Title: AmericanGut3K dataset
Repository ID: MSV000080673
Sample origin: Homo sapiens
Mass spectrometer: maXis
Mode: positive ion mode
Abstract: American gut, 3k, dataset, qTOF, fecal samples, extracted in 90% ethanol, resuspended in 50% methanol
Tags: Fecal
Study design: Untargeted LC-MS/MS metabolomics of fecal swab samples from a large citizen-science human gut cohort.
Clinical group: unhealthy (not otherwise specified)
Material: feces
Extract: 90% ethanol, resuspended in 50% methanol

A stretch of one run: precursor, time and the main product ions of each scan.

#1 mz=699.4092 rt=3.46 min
MAJOR [> 30 %] | 89.0607	133.0819	173.0751	349.1740	393.2084	507.2913	688.3880	688.8863	696.8966	697.3901

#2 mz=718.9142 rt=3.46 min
MAJOR [> 30 %] | 87.0389	89.0571	177.1106	283.1715	678.3956	707.9288	708.4374	710.4043	710.9055	718.9192

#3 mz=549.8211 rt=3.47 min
MODERATE [5–30 %] | 166.0916	188.1018	199.1284	210.1183	232.1346	254.1440
MAJOR [> 30 %] | 89.0583	133.0851	177.1110	221.1374

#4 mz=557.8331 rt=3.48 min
MODERATE [5–30 %] | 547.3506
MAJOR [> 30 %] | 89.0575	133.0843	177.1118	546.8384	549.3181	549.8222	555.3593	555.8483	557.8331

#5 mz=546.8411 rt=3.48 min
MODERATE [5–30 %] | 166.0941	188.1024	210.1136	221.1402	232.1252	289.1496
MAJOR [> 30 %] | 89.0585	133.0843	177.1118	545.2911

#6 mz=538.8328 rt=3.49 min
MODERATE [5–30 %] | 80.0534	155.1018	168.1080
MAJOR [> 30 %] | 87.0434	89.0607	133.0818	177.1120	199.1274	221.1289	265.1674

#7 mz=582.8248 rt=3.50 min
MODERATE [5–30 %] | 144.0786	254.1475	276.1429	571.8347	579.3190	580.3343
MAJOR [> 30 %] | 133.0833	571.3391	579.8469	582.8264

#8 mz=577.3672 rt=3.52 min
MODERATE [5–30 %] | 232.1254	254.1400
MAJOR [> 30 %] | 89.0603	133.0837	144.0764	265.1630	568.8519	569.3586	571.3341	571.8360

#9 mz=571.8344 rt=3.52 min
MODERATE [5–30 %] | 124.0807	155.0968	166.0916	199.1259	221.1385	232.1280	254.1456
MAJOR [> 30 %] | 89.0589	133.0844	177.1113

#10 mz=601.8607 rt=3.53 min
MODERATE [5–30 %] | 210.1192	230.1516	254.1456	591.3826	593.3406	599.3828
MAJOR [> 30 %] | 89.0593	133.0847	177.1106	601.8552

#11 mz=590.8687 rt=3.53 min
MODERATE [5–30 %] | 87.0445	208.1362	210.1152	221.1349	254.1405	265.1645
MAJOR [> 30 %] | 89.0579	133.0846	177.1133	589.3138

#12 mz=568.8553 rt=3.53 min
MODERATE [5–30 %] | 103.0401	144.0762	147.0661	166.0900	287.1951	547.6318	567.2991
MAJOR [> 30 %] | 89.0581	133.0842	243.1539

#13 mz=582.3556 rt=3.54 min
MODERATE [5–30 %] | 124.0800	155.0981	265.1630	571.3296
MAJOR [> 30 %] | 89.0581	133.0845	177.1122	199.1231	221.1390	243.1512

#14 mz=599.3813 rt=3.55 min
MODERATE [5–30 %] | 166.0926
MAJOR [> 30 %] | 89.0599	133.0848	144.0777	177.1113	590.8638	591.3735	593.3539	596.2615	599.3793

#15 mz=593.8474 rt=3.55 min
MODERATE [5–30 %] | 131.0686	144.0763	188.1017	276.1550	582.3688
MAJOR [> 30 %] | 89.0578	133.0840	166.0874	177.1099	221.1401

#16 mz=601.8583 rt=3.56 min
MODERATE [5–30 %] | 210.1159	243.1517	265.1642	593.8470
MAJOR [> 30 %] | 89.0591	133.0858	177.1100	593.3516	599.3793	601.8618

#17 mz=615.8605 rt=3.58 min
MODERATE [5–30 %] | 134.0885	221.1398	232.1293	265.1658	612.8715	613.3765	615.8633
MAJOR [> 30 %] | 89.0594	133.0843	177.1111

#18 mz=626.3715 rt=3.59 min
MODERATE [5–30 %] | 89.0605	133.0853	177.1107	245.9345	246.9217	247.9335	623.8721	624.3676
MAJOR [> 30 %] | 623.0311	624.0322

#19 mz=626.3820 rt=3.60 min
MINOR [≤ 5 %] | 287.9441
MODERATE [5–30 %] | 89.0583	133.0848	155.0987	221.1405	245.9384	622.0299	624.3770
MAJOR [> 30 %] | 623.0310	624.0339

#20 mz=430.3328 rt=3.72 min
MODERATE [5–30 %] | 128.0731	130.0867	157.0837	286.0904	292.1295	325.1512	326.1073	411.0471	428.3139
MAJOR [> 30 %] | 430.3344

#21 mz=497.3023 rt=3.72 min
MODERATE [5–30 %] | 80.0535	146.0948	188.1031	199.1243	495.2910
MAJOR [> 30 %] | 89.0581	133.0849	215.1264	221.1386	494.2951

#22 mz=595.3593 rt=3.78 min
MODERATE [5–30 %] | 285.1588	346.1840	468.2454	471.2698	592.3199
MAJOR [> 30 %] | 343.1633	344.1714	345.1792	470.2650	593.3307

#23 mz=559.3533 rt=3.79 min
MODERATE [5–30 %] | 89.0586	133.0851	216.1272	259.1505	523.3085	541.3171	557.3077	557.6603	559.3494
MAJOR [> 30 %] | 215.1275

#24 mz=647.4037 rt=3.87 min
MODERATE [5–30 %] | 89.0597	133.0836	216.1291	259.1543	303.1786	611.3680	629.3759	644.0024	647.4086
MAJOR [> 30 %] | 215.1270

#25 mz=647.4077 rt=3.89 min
MODERATE [5–30 %] | 89.0582	177.1095	259.1521	391.2201	523.3290	602.0185	630.3803
MAJOR [> 30 %] | 215.1258	629.3644	647.4069

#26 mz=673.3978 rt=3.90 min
MODERATE [5–30 %] | 177.1155	216.1282	241.1422	259.1524	303.1715	509.1212	656.3871	673.3975
MAJOR [> 30 %] | 215.1282	655.3914

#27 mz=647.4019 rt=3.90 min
MAJOR [> 30 %] | 133.0856	215.1263	259.1501	347.2043	613.2690	629.3724	638.3842	644.0060	644.9996	647.3996

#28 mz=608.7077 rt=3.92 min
MODERATE [5–30 %] | 120.0793	181.0984	182.0778	301.1524	304.1716	305.1865	329.2846	485.2478
MAJOR [> 30 %] | 180.1029	303.1700

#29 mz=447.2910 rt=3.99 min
MODERATE [5–30 %] | 160.0810	255.2080	257.0258	308.1725	337.1468	403.1139	428.3112	431.3369
MAJOR [> 30 %] | 430.3306	447.2921

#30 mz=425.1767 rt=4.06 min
MODERATE [5–30 %] | 87.0435	117.0863	133.0859	159.1137	221.1678	276.8157	365.1541	366.1657	367.1269
MAJOR [> 30 %] | 425.1775

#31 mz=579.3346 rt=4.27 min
MINOR [≤ 5 %] | 151.9810	370.4000	468.0884
MODERATE [5–30 %] | 180.0970	463.2561	520.9932	551.0002	564.2800	577.3561
MAJOR [> 30 %] | 579.3318

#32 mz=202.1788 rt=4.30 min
MODERATE [5–30 %] | 156.1692	177.9667
MAJOR [> 30 %] | 174.1836	202.1769

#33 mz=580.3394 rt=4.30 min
MODERATE [5–30 %] | 81.0692	164.9195	183.1352	198.1336	238.0863	266.0956	390.9926	424.2219	578.1703
MAJOR [> 30 %] | 580.3373

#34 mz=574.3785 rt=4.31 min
MODERATE [5–30 %] | 133.0875	168.1019	177.1106	247.1595	301.1918	456.1464	475.3037	557.3600
MAJOR [> 30 %] | 143.1062	574.3842

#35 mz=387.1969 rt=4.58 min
MINOR [≤ 5 %] | 131.0878	180.0757	258.1917	301.1678
MODERATE [5–30 %] | 341.1907	365.1393	369.0101	371.2305	385.2000
MAJOR [> 30 %] | 387.1992

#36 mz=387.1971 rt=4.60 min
MODERATE [5–30 %] | 89.0612	118.0926	148.9987	243.0670	306.6699	330.0734	341.2027	353.2505	384.7800
MAJOR [> 30 %] | 387.1995

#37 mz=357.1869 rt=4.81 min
MODERATE [5–30 %] | 83.0871	107.0857	139.1299	147.1140	149.0662	176.1364	267.8931	316.6578	347.2086
MAJOR [> 30 %] | 357.1870

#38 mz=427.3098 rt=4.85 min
MODERATE [5–30 %] | 172.1397	409.2781	410.2847
MAJOR [> 30 %] | 171.1372

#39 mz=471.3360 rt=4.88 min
MINOR [≤ 5 %] | 89.0593	454.3114	471.3320
MODERATE [5–30 %] | 172.1410	453.3043
MAJOR [> 30 %] | 171.1370

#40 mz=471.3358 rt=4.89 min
MINOR [≤ 5 %] | 133.0844	471.3364
MODERATE [5–30 %] | 172.1404	453.3043	454.3109
MAJOR [> 30 %] | 171.1368

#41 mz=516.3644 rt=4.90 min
MINOR [≤ 5 %] | 89.0581	133.0853	498.3345
MODERATE [5–30 %] | 172.1409	497.3316	514.3591
MAJOR [> 30 %] | 171.1371

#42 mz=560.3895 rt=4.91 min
MINOR [≤ 5 %] | 133.0844
MODERATE [5–30 %] | 89.0591	172.1399	541.3581	542.3626
MAJOR [> 30 %] | 171.1370	558.3844

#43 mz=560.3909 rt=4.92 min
MINOR [≤ 5 %] | 89.0584	560.3892
MODERATE [5–30 %] | 133.0846	172.1404	541.3586	542.3629
MAJOR [> 30 %] | 171.1371	558.3844

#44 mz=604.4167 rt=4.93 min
MINOR [≤ 5 %] | 604.4207
MODERATE [5–30 %] | 89.0587	133.0842	172.1406	585.3832	586.3860
MAJOR [> 30 %] | 171.1370	602.4109

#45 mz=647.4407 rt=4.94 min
MINOR [≤ 5 %] | 630.4146
MODERATE [5–30 %] | 89.0588	133.0854	172.1406	629.4107	647.4402
MAJOR [> 30 %] | 171.1372

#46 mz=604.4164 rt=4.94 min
MINOR [≤ 5 %] | 604.4164
MODERATE [5–30 %] | 89.0588	133.0851	172.1401	585.3852	586.3890
MAJOR [> 30 %] | 171.1371	602.4108

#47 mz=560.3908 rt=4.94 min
MODERATE [5–30 %] | 89.0592	133.0847	172.1403	541.3572	542.3602
MAJOR [> 30 %] | 171.1371	558.3850

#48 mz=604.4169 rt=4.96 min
MINOR [≤ 5 %] | 89.0590	586.3868
MODERATE [5–30 %] | 133.0842	172.1400	585.3842
MAJOR [> 30 %] | 171.1370	602.4108

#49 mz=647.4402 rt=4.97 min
MINOR [≤ 5 %] | 177.1098
MODERATE [5–30 %] | 89.0591	133.0847	172.1399	629.4117	630.4167	647.4402
MAJOR [> 30 %] | 171.1373

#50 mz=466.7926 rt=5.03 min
MODERATE [5–30 %] | 89.0610	133.0834	147.1164	172.1402	309.1158	348.1808	391.1450	406.7694	407.2068
MAJOR [> 30 %] | 171.1370

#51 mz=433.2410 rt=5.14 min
MINOR [≤ 5 %] | 120.0876
MODERATE [5–30 %] | 107.0866	129.0535	135.0798	281.1380	405.1588	416.2114	423.1713
MAJOR [> 30 %] | 119.0845	415.2104

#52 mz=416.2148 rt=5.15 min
MODERATE [5–30 %] | 120.0885	135.0786
MAJOR [> 30 %] | 119.0844

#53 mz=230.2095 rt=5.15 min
MODERATE [5–30 %] | 145.1298	179.1360	212.2065	213.2345
MAJOR [> 30 %] | 202.2162	230.2128

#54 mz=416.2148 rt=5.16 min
MINOR [≤ 5 %] | 107.0839	120.0866	151.0751	161.1268	181.1072	295.1214	409.1610
MODERATE [5–30 %] | 135.0805
MAJOR [> 30 %] | 119.0843

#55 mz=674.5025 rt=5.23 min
MODERATE [5–30 %] | 358.1479	359.1498	541.0071	672.4617
MAJOR [> 30 %] | 117.0901	175.1324	357.1494	657.4675	672.4167	674.5106

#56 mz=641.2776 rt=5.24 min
MODERATE [5–30 %] | 143.0890	185.1528	199.1489	323.2660	459.2309	461.2020	519.2549	582.2526
MAJOR [> 30 %] | 581.2534	639.3011

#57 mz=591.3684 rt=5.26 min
MODERATE [5–30 %] | 89.0587	119.0833	186.0888	365.1349	509.9524	522.0291	545.3694	569.2303	589.3592
MAJOR [> 30 %] | 591.3696

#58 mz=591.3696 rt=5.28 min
MODERATE [5–30 %] | 213.1190	240.1918	313.2901	343.1654	454.2486	545.3688	588.4201	589.2953	589.3569
MAJOR [> 30 %] | 591.3722

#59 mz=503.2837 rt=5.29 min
MODERATE [5–30 %] | 185.1456	191.1064	247.1648	248.1735	385.1891	427.2357	457.2800	471.3145	501.2947
MAJOR [> 30 %] | 503.2806

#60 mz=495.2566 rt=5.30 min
MODERATE [5–30 %] | 87.0412	135.1132	215.1801	235.1734	377.1965	435.2393	437.2169	493.2457
MAJOR [> 30 %] | 175.1481	495.2595

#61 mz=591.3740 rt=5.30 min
MODERATE [5–30 %] | 81.0711	89.0585	285.1603	327.0246	344.1662	564.7673	570.2755	581.8448	589.3625
MAJOR [> 30 %] | 591.3725

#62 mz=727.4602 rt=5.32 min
MINOR [≤ 5 %] | 323.2592	357.2833	358.2737	727.4567
MODERATE [5–30 %] | 416.2846	417.2895	433.2909	434.2943	725.3287
MAJOR [> 30 %] | 415.2817

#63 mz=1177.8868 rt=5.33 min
MINOR [≤ 5 %] | 376.2931
MODERATE [5–30 %] | 339.2668	358.2819	375.2873	786.5961	787.5993
MAJOR [> 30 %] | 357.2780	785.5922

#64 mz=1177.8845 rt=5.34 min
MINOR [≤ 5 %] | 215.1784	339.2687	359.2856	767.5846
MODERATE [5–30 %] | 358.2824	375.2888	786.5966	787.5991
MAJOR [> 30 %] | 357.2784	785.5917

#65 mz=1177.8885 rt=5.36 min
MODERATE [5–30 %] | 339.2628	358.2807	375.2893	376.2937	786.5945	787.5976
MAJOR [> 30 %] | 357.2775	785.5938

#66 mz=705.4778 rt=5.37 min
MODERATE [5–30 %] | 135.1165	147.1126	161.1299	195.1361	215.1798	355.2630	358.2821	373.2737	375.2889
MAJOR [> 30 %] | 357.2784

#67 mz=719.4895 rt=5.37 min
MODERATE [5–30 %] | 135.1192	225.1632	285.1867	339.2736	355.2619	358.2820	373.2731	410.3263	415.2819
MAJOR [> 30 %] | 357.2783

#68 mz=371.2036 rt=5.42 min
MODERATE [5–30 %] | 143.0818	177.0194	211.1507	215.1414	227.1908	303.2493	328.1937	337.2536	355.2678
MAJOR [> 30 %] | 371.2000

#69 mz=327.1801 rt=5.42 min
MODERATE [5–30 %] | 105.0678	113.0786	116.0653	131.0621	133.0998	185.0374	193.9093	264.9415	311.2574
MAJOR [> 30 %] | 327.1761

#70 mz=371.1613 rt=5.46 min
MODERATE [5–30 %] | 87.0513	111.0792	121.0992	186.0655	289.1753	327.2161	328.2087	348.0496	369.1549
MAJOR [> 30 %] | 371.1611

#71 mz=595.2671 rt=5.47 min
MODERATE [5–30 %] | 80.0526	85.0638	263.1826	355.1822	395.2307	428.6776	505.6827	535.2051	554.9895
MAJOR [> 30 %] | 595.2727

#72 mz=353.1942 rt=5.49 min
MODERATE [5–30 %] | 91.0489	109.1046	185.0247	293.1708	313.1136	313.1828	351.1501	351.2145
MAJOR [> 30 %] | 331.1957	353.1965

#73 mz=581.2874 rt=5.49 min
MODERATE [5–30 %] | 145.1017	201.1676	341.2056	403.2053	461.2486	463.2330	521.2662	523.2463	544.3707
MAJOR [> 30 %] | 581.2911

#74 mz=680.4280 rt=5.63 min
MINOR [≤ 5 %] | 133.0848	199.1648	501.2703	621.2771	677.3107	677.4122	677.4400	678.4286
MODERATE [5–30 %] | 507.2750
MAJOR [> 30 %] | 680.4265

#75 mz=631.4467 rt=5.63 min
MINOR [≤ 5 %] | 177.1125	614.4239
MODERATE [5–30 %] | 133.0847	200.1691	613.4120	631.4437
MAJOR [> 30 %] | 199.1690

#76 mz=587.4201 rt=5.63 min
MINOR [≤ 5 %] | 201.1727	570.3909	584.2784
MODERATE [5–30 %] | 200.1707	569.3898	587.4177
MAJOR [> 30 %] | 199.1683

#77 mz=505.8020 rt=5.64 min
MODERATE [5–30 %] | 133.0857	239.1510	373.2279	440.1601	446.4224	454.2725	457.3108	468.3010	469.2986
MAJOR [> 30 %] | 503.3193

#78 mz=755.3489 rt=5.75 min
MODERATE [5–30 %] | 393.2402	395.2162	515.2621	694.3343	695.3186	753.5083
MAJOR [> 30 %] | 751.3908	752.3889	753.3764	755.3535

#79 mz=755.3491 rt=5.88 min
MODERATE [5–30 %] | 253.1932	453.2580	513.2714	633.3246	695.3195
MAJOR [> 30 %] | 751.3826	752.3992	753.3685	753.5074	755.3450

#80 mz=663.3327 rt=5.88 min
MODERATE [5–30 %] | 89.0584	133.0853	187.1450	543.3871	563.4078	583.4356	643.4633	660.4893	661.4037
MAJOR [> 30 %] | 663.3335

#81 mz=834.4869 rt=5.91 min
MINOR [≤ 5 %] | 199.1696	257.2429	719.4747	734.5566	740.5314	759.5518	818.4607
MODERATE [5–30 %] | 739.5032
MAJOR [> 30 %] | 737.5033	738.5038

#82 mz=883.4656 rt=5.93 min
MINOR [≤ 5 %] | 89.0595	764.5244
MODERATE [5–30 %] | 763.5154	781.5162	783.5342	803.5745	804.5767	881.4169
MAJOR [> 30 %] | 782.5349	883.4689

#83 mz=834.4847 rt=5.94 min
MINOR [≤ 5 %] | 177.1098	759.5477
MODERATE [5–30 %] | 733.5466	739.5085
MAJOR [> 30 %] | 737.5015	738.5063

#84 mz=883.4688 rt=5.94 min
MINOR [≤ 5 %] | 177.1074	763.5135	804.5908	881.3957
MODERATE [5–30 %] | 781.5333	782.5302	783.5421	784.5358	803.5582
MAJOR [> 30 %] | 883.4711

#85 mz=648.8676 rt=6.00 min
MODERATE [5–30 %] | 177.1102	296.1953	591.3168	597.9015	598.4037	608.8796	647.3364
MAJOR [> 30 %] | 89.0599	600.3734	600.8803

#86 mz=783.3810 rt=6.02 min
MODERATE [5–30 %] | 135.1157	180.1432	541.3085	543.3005	601.3434	721.3721	723.3676	780.3856
MAJOR [> 30 %] | 781.4083	783.3913

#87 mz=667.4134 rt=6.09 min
MODERATE [5–30 %] | 144.0765	177.1121	247.2008	291.2338	451.2337
MAJOR [> 30 %] | 89.0594	133.0854	665.4213	665.7517	667.4086

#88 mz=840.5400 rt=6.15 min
MINOR [≤ 5 %] | 133.0869	227.1999	228.2029	639.3539	836.5822	839.0136
MODERATE [5–30 %] | 837.5043	838.0044	838.5062
MAJOR [> 30 %] | 840.5389

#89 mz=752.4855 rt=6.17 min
MINOR [≤ 5 %] | 89.0596	133.0860	227.2001	228.2033	551.3009	750.4501
MODERATE [5–30 %] | 749.4524	749.9513
MAJOR [> 30 %] | 752.4863

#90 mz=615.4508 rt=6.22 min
MINOR [≤ 5 %] | 89.0591
MODERATE [5–30 %] | 133.0851	228.2035	597.4213	598.4247	615.4515
MAJOR [> 30 %] | 227.1999

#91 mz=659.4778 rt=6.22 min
MINOR [≤ 5 %] | 642.4476
MODERATE [5–30 %] | 89.0590	133.0850	228.2031	641.4469	659.4766
MAJOR [> 30 %] | 227.2000

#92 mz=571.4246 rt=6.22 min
MINOR [≤ 5 %] | 89.0590	133.0851
MODERATE [5–30 %] | 228.2034	553.3940	554.3979	571.4245
MAJOR [> 30 %] | 227.2000

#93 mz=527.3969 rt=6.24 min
MINOR [≤ 5 %] | 133.0856
MODERATE [5–30 %] | 228.2034	509.3680	510.3730	527.3990
MAJOR [> 30 %] | 227.1998

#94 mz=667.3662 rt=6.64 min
MODERATE [5–30 %] | 89.0581	199.1353	325.2731	427.2858	487.3022	547.3257
MAJOR [> 30 %] | 227.2001	607.3477	665.3933	667.3686

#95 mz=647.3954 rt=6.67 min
MINOR [≤ 5 %] | 95.0850	133.0849	177.1579	227.2075	228.2023	255.2366	525.3439	644.4243	645.3711
MAJOR [> 30 %] | 647.3981

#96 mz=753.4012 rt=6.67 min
MODERATE [5–30 %] | 133.0875	177.1156	453.2966	573.3501	693.3723	749.4612	751.4712
MAJOR [> 30 %] | 750.4764	751.4266	753.4009

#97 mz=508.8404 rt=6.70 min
MODERATE [5–30 %] | 89.0572	133.0842	228.2017	256.2328	500.3345	500.8324	501.3155	507.2910
MAJOR [> 30 %] | 227.1994	255.2308

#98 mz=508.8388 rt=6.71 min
MINOR [≤ 5 %] | 151.0748	177.0878	506.4144
MODERATE [5–30 %] | 89.0591	133.0842	228.2044	256.2355	507.2962
MAJOR [> 30 %] | 227.1992	255.2310

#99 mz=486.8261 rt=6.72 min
MINOR [≤ 5 %] | 413.2463
MODERATE [5–30 %] | 89.0597	95.0840	133.0840	163.1459	210.1107	211.2075	256.2352
MAJOR [> 30 %] | 255.2303	485.2732

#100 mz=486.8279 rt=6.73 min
MINOR [≤ 5 %] | 210.1136
MODERATE [5–30 %] | 89.0594	95.0837	133.0843	177.1103	211.2049	256.2325	413.2458
MAJOR [> 30 %] | 255.2314	485.2718
